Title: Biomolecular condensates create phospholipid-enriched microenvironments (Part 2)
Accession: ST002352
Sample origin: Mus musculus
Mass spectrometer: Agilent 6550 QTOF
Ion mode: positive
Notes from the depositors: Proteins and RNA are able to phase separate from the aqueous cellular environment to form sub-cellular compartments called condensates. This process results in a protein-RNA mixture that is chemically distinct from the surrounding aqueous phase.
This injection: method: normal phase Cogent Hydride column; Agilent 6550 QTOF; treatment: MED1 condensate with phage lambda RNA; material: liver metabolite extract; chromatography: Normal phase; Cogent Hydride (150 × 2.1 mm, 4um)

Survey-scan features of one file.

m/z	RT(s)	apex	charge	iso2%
304.1	116	3.1e4	-	-
202.1	116	1.6e4	-	-
343.3	117	2.7e4	-	-
369.3	118	2.7e4	-	-
239.2	118	2.1e4	-	-
215.1	118	1.9e4	-	-
169.1	118	1.9e4	-	-
200.1	118	1.8e4	-	-
270.2	118	1.7e4	-	-
346.3	119	2.8e4	-	-
371.3	119	2.5e4	-	-
357.3	119	2.3e4	-	-
388.3	119	2.3e4	-	-
259.2	119	2.2e4	-	-
637.3	119	2.0e4	-	-
273.2	119	1.9e4	-	-
655.3	119	1.7e4	-	-
281.2	119	1.7e4	-	-
300.3	120	2.5e4	-	-
211.2	120	2.3e4	-	-
383.4	120	2.2e4	-	-
288.2	120	2.0e4	-	-
332.2	121	2.5e4	-	-
328.3	121	2.5e4	-	-
225.2	121	2.2e4	-	-
416.2	121	2.1e4	-	-
197.1	121	2.1e4	-	-
371.3	122	2.8e4	-	-
344.3	122	2.8e4	-	-
273.2	122	2.2e4	-	-
351.2	122	2.1e4	-	-
318.2	122	2.0e4	-	-
259.2	122	1.7e4	-	-
400.3	122	1.7e4	-	-
197.2	122	1.7e4	-	-
411.4	122	1.5e4	-	-
256.2	122	1.5e4	-	-
329.3	123	3.2e4	-	-
223.2	123	2.6e4	-	-
316.3	123	2.5e4	-	-
